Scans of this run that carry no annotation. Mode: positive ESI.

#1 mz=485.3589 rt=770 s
105.0687 41
118.0654 41
136.1112 41
206.1170 46
219.1430 42
268.2990 51
325.2831 41
326.2780 46
327.2239 51
340.3312 47
440.3281 44
482.3639 42
483.3532 64
485.3589 999

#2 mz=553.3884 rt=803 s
263.1975 66
270.2830 47
281.2657 42
282.2797 103
296.2943 68
298.3017 45
300.2886 106
312.1704 56
313.1808 999
314.1829 303
315.1821 61
520.5016 42
538.5135 89
553.3882 467

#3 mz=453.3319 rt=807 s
139.0714 60
140.0849 56
145.1017 57
152.0614 62
187.0380 999
188.0407 104
204.1104 58
293.2751 62
307.6773 66
413.2670 58
437.3265 66
451.3198 58
451.3694 63
453.3268 133

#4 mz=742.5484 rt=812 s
125.0004 47
146.9798 62
164.0094 39
184.0726 999
185.0759 58
306.2750 125
535.5070 55
577.5199 34
601.5185 81
602.5233 37
680.4783 35
681.4711 58
740.5662 58
740.8290 53

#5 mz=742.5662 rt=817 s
124.9972 38
164.0088 40
184.0730 999
185.0749 57
306.2850 105
535.5078 44
577.5184 56
599.4965 44
603.5299 318
604.5379 95
681.4787 78
682.4871 38
740.8336 51
742.5608 47

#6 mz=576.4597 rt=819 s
163.1483 49
191.1771 48
222.2179 50
238.9980 48
279.2912 48
281.2636 48
324.2838 56
334.2325 94
335.2944 51
340.2872 85
366.2622 48
573.5370 94
574.4798 55
576.4582 999

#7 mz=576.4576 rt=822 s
184.0892 51
202.1135 92
262.2535 65
276.2560 49
282.2725 55
299.1390 52
300.2948 55
324.2283 57
324.2929 78
334.2340 120
352.2442 57
573.4421 51
573.4855 79
576.4584 999

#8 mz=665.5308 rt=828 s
137.1023 85
175.1360 65
353.2678 52
393.2402 48
495.8193 62
523.4689 78
573.4724 48
574.4833 59
589.7551 48
662.7842 68
663.1049 110
663.4386 72
663.9421 52
665.5276 999

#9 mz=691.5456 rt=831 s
83.9992 37
184.0741 101
195.0020 39
307.7788 36
313.2672 42
351.2516 39
353.2688 41
410.2729 55
417.9354 38
453.7898 39
600.8701 36
679.1154 37
689.4979 40
691.5457 999

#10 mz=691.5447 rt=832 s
115.0402 66
184.0691 88
353.2624 64
354.2684 52
361.2767 58
366.2168 35
409.2696 53
438.2762 39
496.3221 36
565.3537 39
683.4684 39
688.5861 36
689.5196 43
691.5472 999

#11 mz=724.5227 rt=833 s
120.9647 394
164.0077 489
279.2693 273
339.2876 399
361.2791 316
371.2586 411
447.2898 278
561.5275 280
579.3710 287
681.4872 477
682.4966 375
722.4811 389
722.7198 468
724.5298 999

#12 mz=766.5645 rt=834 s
146.9827 117
184.0729 999
185.0769 212
186.0793 76
187.0826 44
561.5223 72
583.5014 62
707.4970 163
708.5099 82
709.4952 64
764.5637 58
764.6201 57
764.8499 191
766.5692 192

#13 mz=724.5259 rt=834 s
135.1181 222
164.0052 294
279.2675 267
339.2841 206
361.2778 199
362.2703 199
583.4908 191
679.4835 204
681.4806 382
721.4628 206
721.9736 409
722.2122 239
722.4675 269
724.5282 999

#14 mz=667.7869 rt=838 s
142.1015 109
215.1431 96
255.1890 103
313.2869 103
387.8910 116
438.2763 107
467.8039 97
512.3022 95
524.0175 93
526.3572 133
613.4635 150
664.7009 134
665.5228 240
667.7828 999

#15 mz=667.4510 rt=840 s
99.0809 123
233.1719 95
299.2599 91
389.2508 99
409.2591 94
425.2814 84
431.2922 75
437.2686 88
650.9149 87
653.0950 76
664.1827 83
664.5457 87
665.5313 121
667.4529 999

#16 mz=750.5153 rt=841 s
117.0909 160
120.9659 160
184.0730 301
361.2774 224
664.4401 140
707.4938 172
735.5985 137
747.5086 177
747.5619 144
747.7520 160
748.0023 215
748.2440 163
748.4932 140
750.5086 999

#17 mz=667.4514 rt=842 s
157.1043 122
210.1109 137
317.2356 119
322.1999 136
331.2071 142
339.1827 139
368.1961 126
496.3356 185
505.3257 164
620.3939 126
664.1989 141
664.5188 127
665.4059 146
667.4520 999

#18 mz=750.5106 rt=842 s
119.0863 84
184.0734 230
361.2713 111
363.2735 84
364.2606 87
389.3030 103
392.3070 85
678.4587 77
747.4943 175
747.7297 108
747.9928 97
748.2489 162
748.4880 90
750.5073 999

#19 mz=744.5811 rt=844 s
103.0709 49
184.0723 999
313.1897 52
359.2311 54
388.7547 49
405.2331 58
460.3046 52
524.6506 51
540.8594 52
569.3688 70
603.5324 79
605.5503 122
606.5479 51
744.5913 75

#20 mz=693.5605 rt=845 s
117.0879 61
317.1946 56
361.6871 56
380.2587 63
402.2605 67
409.2599 70
430.2675 68
431.7839 69
432.2638 69
489.3254 91
518.3438 62
605.4026 82
691.5510 78
693.5631 999

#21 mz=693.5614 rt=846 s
317.1884 72
353.2650 66
354.2573 57
371.2385 53
373.2544 61
402.2575 58
432.2763 66
438.2931 68
438.7991 57
489.8111 61
667.7839 87
691.4293 93
691.5481 94
693.5638 999

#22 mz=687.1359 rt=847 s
99.0839 74
195.0031 68
239.1428 59
313.2709 60
331.2033 72
378.8970 61
548.0130 58
619.3881 78
621.4304 63
639.0722 61
669.4421 59
675.3293 60
685.4850 67
687.1356 999

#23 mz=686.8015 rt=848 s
137.1047 81
215.1460 112
221.1306 108
313.2777 70
401.9388 66
409.7691 72
421.9200 71
433.2882 69
484.3290 72
496.3467 77
505.3467 70
511.8158 68
676.7524 83
686.7979 999

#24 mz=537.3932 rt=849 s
264.2671 158
265.2699 39
281.2929 49
282.2784 255
283.2804 59
284.2774 56
294.2713 84
299.3071 86
300.2903 42
507.2755 47
521.2558 51
526.9785 39
535.2681 114
537.3926 999

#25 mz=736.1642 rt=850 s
125.0035 128
148.0051 88
164.0547 90
184.0717 999
185.0714 186
215.1227 90
215.1460 92
380.2310 118
468.2846 109
490.9830 95
678.4554 89
705.1473 102
733.4885 109
736.1713 738

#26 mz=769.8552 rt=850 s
184.0726 595
185.0775 118
229.7997 96
231.1503 98
403.2606 101
460.7952 96
505.3215 158
621.4367 131
702.9769 98
750.4848 109
751.5045 131
766.1645 112
767.5803 106
769.8536 999

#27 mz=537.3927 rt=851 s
170.1570 48
245.1105 46
264.2669 116
280.2512 41
281.2894 60
282.2805 272
283.2882 63
284.2890 69
294.2798 52
299.3054 62
308.2329 40
313.2709 40
535.2787 82
537.3921 999

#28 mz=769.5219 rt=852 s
115.0788 136
145.9950 136
184.0734 935
186.1221 140
402.2421 144
518.3489 144
564.3654 167
591.9127 136
627.5405 156
643.9064 136
764.8299 162
765.3219 144
766.2917 146
769.5120 999

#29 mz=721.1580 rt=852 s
101.0943 114
191.1332 109
205.1099 106
215.1490 120
313.2018 120
372.2439 116
373.2045 106
432.6862 114
438.2926 142
467.8067 106
484.7978 106
719.5690 239
719.6265 114
721.1572 999

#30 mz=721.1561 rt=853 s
144.0703 79
175.1297 108
177.1152 111
184.0755 97
195.1493 92
233.1706 127
389.2470 116
430.7756 78
460.3115 76
577.5235 100
611.3605 83
719.4911 103
719.5763 190
721.1573 999

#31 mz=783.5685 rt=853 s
146.9820 100
184.0719 999
185.0797 60
380.7472 37
475.9560 48
477.3116 36
505.8315 37
577.5086 45
578.5204 58
583.4069 38
599.5061 38
723.4950 44
779.9261 39
783.5642 142

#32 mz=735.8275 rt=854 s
157.1218 98
184.0725 999
194.0859 106
341.2722 95
381.7343 105
400.9259 103
427.2881 110
433.7424 92
496.3379 103
562.0226 107
614.8988 100
698.8143 98
725.9573 96
735.8297 790

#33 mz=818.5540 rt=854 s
177.1249 76
184.0700 95
188.0994 88
198.1131 88
248.8292 82
343.2361 86
424.2615 87
431.9305 82
438.2879 82
504.8340 82
513.3072 80
635.9015 81
798.7806 83
818.5553 999

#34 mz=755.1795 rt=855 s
117.0891 108
184.0726 256
215.1431 68
317.1683 66
410.2519 67
453.2728 67
511.8338 73
518.3336 119
524.2863 76
651.4023 85
700.9730 71
751.5184 129
751.7245 73
755.1809 999

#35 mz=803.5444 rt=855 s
144.0799 112
195.1465 116
400.2687 120
544.3630 150
550.8400 137
639.4807 170
640.4767 153
675.0863 123
738.0132 114
739.5225 118
799.8707 137
800.0411 193
800.1987 207
803.5435 999

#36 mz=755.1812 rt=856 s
163.1714 62
175.1322 77
176.7929 62
184.0702 194
273.6943 85
313.2011 88
389.2604 95
438.2890 79
467.3120 68
483.3136 65
695.4666 66
751.5177 80
751.9871 75
755.1816 999

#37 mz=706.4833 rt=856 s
108.0861 109
168.0684 100
340.2988 127
351.2241 125
380.2424 184
467.8104 93
505.3451 140
639.4915 149
703.4604 135
703.7178 232
703.9702 186
704.2151 153
704.4600 129
706.4841 999

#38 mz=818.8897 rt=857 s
150.0947 83
364.8966 90
373.2008 81
519.8301 85
548.0273 101
628.4160 82
636.4188 82
665.9443 82
757.4910 96
769.8491 100
798.8654 83
816.5220 105
817.0071 98
818.8878 999

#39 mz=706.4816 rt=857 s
175.1354 51
340.2878 53
554.3726 55
621.4124 57
639.4991 71
640.4993 74
679.4810 63
687.4575 60
703.4637 178
703.7207 142
703.9581 62
704.2063 67
704.2533 60
706.4818 999

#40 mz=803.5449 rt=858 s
89.0360 62
157.1044 73
175.1328 120
184.0740 107
186.1285 58
331.1859 65
333.1918 64
363.1992 57
387.2213 59
607.6561 58
671.9051 62
762.2640 58
795.1571 68
803.5413 999

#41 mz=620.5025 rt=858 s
356.3170 144
393.9725 448
413.9777 165
415.9758 283
455.9896 187
475.9932 296
477.9901 382
540.0058 999
541.0045 184
558.0146 406
559.0125 146
604.4681 457
605.4710 227
620.5031 392

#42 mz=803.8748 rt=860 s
184.0694 67
197.1255 49
274.1829 45
371.2525 51
379.8663 59
390.2583 53
603.5516 46
736.5273 45
751.1774 46
762.4946 52
787.7382 46
787.7933 47
802.0379 46
803.8799 999

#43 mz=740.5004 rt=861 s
215.1695 53
233.1730 55
292.8190 50
322.2037 51
331.2149 66
389.2369 69
424.2659 51
505.3517 59
680.4598 50
686.8083 50
696.4335 57
716.9451 53
737.0052 59
740.5001 999

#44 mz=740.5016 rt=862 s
106.0669 76
117.0883 80
157.1244 58
184.0724 49
351.2119 57
381.2331 77
401.9112 48
418.2312 51
447.2843 74
505.3438 50
570.3672 50
686.7927 48
738.4731 48
740.5039 999

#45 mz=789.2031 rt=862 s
146.0937 55
184.0734 917
185.0730 89
295.1360 55
380.2428 104
388.2310 57
475.3114 72
475.8174 60
491.3257 55
746.7443 55
747.4786 53
785.5617 55
785.6262 63
789.2026 999

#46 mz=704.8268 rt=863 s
117.0881 664
137.1071 758
175.1335 952
339.2891 923
380.2428 688
380.7422 512
438.7970 658
467.2941 594
467.8073 682
496.3239 670
505.3210 512
584.3967 782
680.4783 482
701.4476 999

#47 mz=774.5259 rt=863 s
175.1315 115
184.0730 92
264.1916 75
453.8114 86
480.9801 79
491.3145 128
557.3336 71
585.3704 79
596.4341 72
737.4924 76
740.4976 72
770.8299 79
772.5493 72
774.5260 999

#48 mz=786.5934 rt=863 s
146.9791 162
184.0737 999
185.0779 98
253.1649 90
359.2126 115
431.2801 124
467.8086 91
561.3674 89
563.3843 91
659.9388 86
784.2061 153
784.5484 338
784.8680 180
786.5974 148

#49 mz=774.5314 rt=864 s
115.0713 115
137.1094 87
185.1117 82
214.1169 84
377.2565 80
389.2348 81
421.9243 93
453.3027 102
504.3270 95
517.3284 81
518.8098 88
728.9750 86
766.6222 92
774.5236 999

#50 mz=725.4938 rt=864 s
99.0850 105
115.0745 106
219.1759 102
321.1899 105
451.9478 103
467.8159 161
500.3323 105
572.6890 111
641.5555 106
686.7874 120
701.4636 103
721.8202 147
722.1494 111
725.4896 999

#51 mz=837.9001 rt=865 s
99.0853 162
409.2579 169
418.2697 146
446.9437 153
459.2885 155
468.7932 164
534.3508 203
646.0801 153
679.9511 153
700.5994 150
830.7172 157
833.2347 153
835.5648 275
837.9000 999

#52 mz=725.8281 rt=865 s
175.1342 64
196.7733 65
243.1515 72
381.7151 67
441.9467 67
446.2821 77
514.3407 69
534.0105 64
621.4173 86
679.4703 78
706.1639 70
707.2524 64
707.4922 65
725.8284 999

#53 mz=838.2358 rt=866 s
115.0764 244
157.1185 136
222.9725 136
289.2438 138
365.2123 156
389.7554 149
475.8130 251
526.3622 143
548.3396 143
576.3862 154
743.0018 143
795.2864 255
834.5707 141
838.2406 999

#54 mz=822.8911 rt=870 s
166.0875 102
209.7966 117
352.2195 99
551.3354 94
555.8588 97
681.4462 95
729.4579 107
744.5048 92
780.2653 92
791.7595 99
806.0307 107
820.5149 94
821.1550 99
822.8943 999

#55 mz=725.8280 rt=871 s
186.1248 35
233.1713 46
438.2788 53
441.2812 33
447.2873 38
496.3361 33
497.3329 39
561.3397 33
563.3883 37
583.9064 44
722.2407 34
722.4727 33
724.1217 51
725.8266 999

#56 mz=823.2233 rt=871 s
150.0580 69
177.1142 63
408.9274 69
437.7846 63
621.7428 70
725.4798 84
726.1331 65
771.9813 63
775.2196 79
803.8450 63
806.7762 66
809.3560 80
820.2635 66
823.2238 999

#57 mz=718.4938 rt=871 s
186.1259 313
233.1722 504
306.2769 323
351.2296 413
371.2395 296
380.2474 524
389.2425 308
408.2555 306
409.2638 504
410.2727 326
438.2913 999
438.7856 569
467.7922 301
554.8557 355

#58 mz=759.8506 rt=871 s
166.1233 134
175.1333 113
177.1248 75
184.0717 785
319.1989 87
424.2818 78
563.3759 130
666.4182 75
735.4902 83
739.9931 84
743.7462 81
756.8386 78
758.2298 121
759.8499 999

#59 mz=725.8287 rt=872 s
215.1400 30
380.2369 28
389.2461 22
390.2636 28
409.7722 32
438.2845 30
497.3490 23
577.0688 24
621.4326 22
679.4597 27
680.4766 22
683.8011 22
724.2845 24
725.8282 999

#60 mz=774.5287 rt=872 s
368.2112 48
373.2426 55
395.2580 48
432.2513 60
453.2966 82
453.8023 50
467.3243 64
471.2866 50
524.9880 50
556.3746 52
732.7327 51
735.9705 51
758.7560 52
774.5214 999

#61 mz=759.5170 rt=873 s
184.0722 864
185.0730 89
244.1622 116
460.3122 74
607.4052 74
608.4356 74
693.4945 76
701.3362 70
721.7361 72
737.5008 93
740.4902 99
756.5096 81
756.5273 69
759.5162 999

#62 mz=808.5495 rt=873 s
100.0862 67
146.9804 67
184.0703 111
351.2301 59
445.2953 94
667.1716 60
753.4958 86
755.1475 59
765.7433 61
785.1813 58
788.8687 59
806.2900 96
806.5701 68
808.5499 999

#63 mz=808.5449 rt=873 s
146.9819 177
184.0721 57
402.2699 55
415.2827 61
603.5415 52
624.9379 52
670.6876 55
679.4695 57
695.9445 54
754.8307 75
769.0204 78
804.5281 80
805.5163 54
808.5527 999

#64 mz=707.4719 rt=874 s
244.1703 194
393.2558 192
421.5030 202
450.2657 192
641.5046 334
669.2401 242
674.5226 194
703.7103 307
704.2489 229
704.8307 194
705.1699 239
705.4564 208
705.5012 284
707.4694 999

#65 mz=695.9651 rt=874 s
143.0949 221
330.2048 201
351.2489 227
396.2452 204
409.2652 192
467.8065 315
475.3178 224
519.3380 195
533.3525 236
570.3524 213
667.4084 213
692.7183 213
692.9670 204
695.9549 999

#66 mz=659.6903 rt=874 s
115.0702 208
125.1362 218
179.1143 199
186.1229 227
222.2151 234
353.7037 211
361.0894 250
401.9187 243
409.2535 266
556.3843 202
656.6857 234
657.5356 202
657.8203 230
659.6904 999

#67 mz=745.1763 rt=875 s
166.1249 116
331.2074 140
468.8101 136
496.3378 123
505.3359 105
554.8741 101
603.4043 97
605.5541 136
725.4895 171
726.1539 107
730.2158 93
741.5019 134
743.4887 337
745.1780 999

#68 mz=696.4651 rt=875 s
157.1218 107
244.1796 108
380.2404 164
383.2561 132
431.2838 140
458.3162 102
476.9638 107
494.6632 111
584.8788 102
681.4512 104
681.7006 101
681.9403 120
693.7360 116
696.4645 999

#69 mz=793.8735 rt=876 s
233.1121 105
267.1823 103
447.2974 126
453.8237 105
470.9369 115
576.9128 105
654.4179 115
692.9713 105
709.4770 119
774.5496 125
790.2148 108
791.2641 249
791.5247 252
793.8699 999

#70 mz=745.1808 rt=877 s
108.0856 56
184.0715 94
437.9228 58
562.0280 56
605.5604 58
606.5665 57
721.7388 92
725.8350 161
726.1600 73
737.5084 87
741.5327 83
742.5707 57
743.4916 204
745.1770 999

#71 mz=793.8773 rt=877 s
117.0893 94
197.1115 79
438.2823 115
525.8602 82
695.3576 79
733.4982 82
769.8275 81
779.2824 88
791.2809 104
791.5319 149
791.7774 81
792.0073 166
792.0477 100
793.8705 999

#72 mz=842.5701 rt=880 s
177.1171 182
409.2579 135
482.3254 143
488.3101 163
611.4003 130
642.9122 135
745.1516 141
754.7578 154
788.8953 135
789.2866 165
797.5415 137
824.5394 132
839.7037 152
842.5693 999

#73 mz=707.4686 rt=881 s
158.0936 120
172.1020 122
176.7941 125
287.1726 123
421.2705 136
475.3093 129
590.8628 122
637.6949 129
641.5012 139
643.5068 155
678.7062 147
688.6977 138
705.4786 189
707.4711 999

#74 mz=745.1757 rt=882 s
184.0705 37
233.1693 35
389.2521 34
409.2603 40
429.2906 44
438.2881 39
447.2919 61
467.3053 54
525.3492 59
525.8528 42
741.5109 37
741.5977 43
743.4926 101
745.1757 999

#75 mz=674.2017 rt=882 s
108.0831 192
177.1171 141
387.2450 123
411.2575 117
415.2739 128
425.9321 117
439.2809 112
540.3671 119
582.8789 112
586.8787 106
660.1743 128
670.9357 156
671.2106 188
674.1979 999

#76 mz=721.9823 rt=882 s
371.2696 210
390.2154 213
406.2600 210
409.2616 291
409.7656 210
438.2897 522
447.2816 436
448.2956 285
603.9140 291
621.4092 370
628.7607 219
641.9390 213
718.7332 394
721.9838 999

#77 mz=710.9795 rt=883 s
198.9763 181
352.1937 148
403.8967 146
455.3009 138
458.8197 146
485.9734 155
496.3315 211
637.9214 136
643.5157 233
644.5103 187
700.4576 165
707.2266 259
707.9783 197
710.9780 999

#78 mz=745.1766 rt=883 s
186.1215 34
255.1544 27
409.2627 51
438.7903 28
495.3238 26
505.3336 41
525.3520 46
563.3835 27
669.9571 27
679.4819 27
699.4948 27
725.1382 29
743.4860 60
745.1764 999

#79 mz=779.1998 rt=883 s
230.7937 58
315.8517 63
460.3131 94
519.3543 59
554.3403 67
634.4329 67
723.4871 72
736.2388 67
754.2307 59
758.6425 66
759.8431 77
776.3631 74
777.2645 93
779.1971 999

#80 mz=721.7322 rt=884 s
351.2196 172
371.2582 195
380.2402 265
380.7361 172
389.2515 190
409.2451 167
446.2670 172
483.3097 174
496.3298 290
583.4222 176
673.1289 183
684.1931 183
719.4709 346
721.7290 999

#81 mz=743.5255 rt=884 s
380.2528 757
389.2722 464
409.2674 505
438.7908 646
479.3058 515
496.3268 999
496.8245 616
525.3405 641
525.8340 984
574.3846 575
740.1801 510
740.8230 722
741.1772 449
741.5199 454

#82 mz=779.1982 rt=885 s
393.8882 47
447.3734 53
467.3010 50
547.8555 62
713.4860 53
725.5045 60
744.8642 46
747.5281 49
750.5076 45
759.2181 46
759.5226 62
776.7764 59
777.6779 56
779.1985 999

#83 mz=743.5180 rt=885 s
157.1031 672
186.1211 617
233.1770 639
244.1635 677
389.2558 617
409.2635 890
438.7921 612
447.2964 781
496.3314 775
584.3929 999
725.4725 612
740.1693 830
740.5028 803
740.8346 639

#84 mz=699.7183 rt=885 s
137.1002 266
391.2738 207
391.9197 192
467.3228 243
467.8288 243
482.2995 224
504.3294 215
643.4326 195
684.9528 195
685.2017 190
696.2144 377
696.4636 238
696.9644 201
699.7211 999

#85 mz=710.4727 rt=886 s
495.2654 648
496.2668 206
551.3282 800
552.3283 297
607.3866 999
608.3982 389
609.3915 170
663.4526 564
664.4553 378
665.4559 168
706.8262 132
707.4725 119
707.7164 115
710.4808 391

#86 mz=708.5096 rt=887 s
439.2070 130
495.2656 999
496.2704 341
497.2748 106
551.3309 967
552.3304 596
553.3307 135
607.3913 828
608.3868 467
609.4055 106
663.4512 793
664.4518 364
665.4701 120
706.4824 104

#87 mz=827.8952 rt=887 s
177.1170 63
419.7566 65
504.3379 69
505.8139 61
533.3544 60
622.4384 70
770.5009 60
774.5441 69
778.5266 60
781.0219 64
809.6796 60
823.8800 65
825.6321 62
827.8943 999

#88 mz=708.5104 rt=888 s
439.2013 266
440.2042 133
495.2631 899
496.2672 397
497.2748 83
551.3271 999
552.3333 415
607.3928 949
608.3953 782
609.3916 101
663.4501 785
664.4522 406
665.4628 76
706.9564 79

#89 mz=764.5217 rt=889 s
175.1359 61
465.2745 56
525.8446 66
678.7781 72
707.1990 63
740.1610 54
744.8373 84
745.1783 133
745.3134 55
745.5046 57
747.4666 55
759.5458 65
761.9888 59
764.5195 999

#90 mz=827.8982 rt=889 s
175.1376 106
349.8813 83
351.2172 84
471.7664 89
475.3221 82
568.0271 87
697.2261 81
707.9614 87
753.6282 91
783.2476 81
783.7670 84
784.2672 93
813.7331 84
827.8953 999

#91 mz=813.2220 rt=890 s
482.3171 136
554.3956 102
560.8954 91
745.1563 91
755.1588 103
759.8477 91
764.8616 140
769.2468 182
773.0106 95
794.2125 211
794.5196 92
795.0499 94
810.3247 100
813.2143 999

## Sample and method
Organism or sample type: Mus musculus
Acquired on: maXis
Preparation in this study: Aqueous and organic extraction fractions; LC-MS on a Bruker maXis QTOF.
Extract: aqueous
Dataset: Mouse dataset
Repository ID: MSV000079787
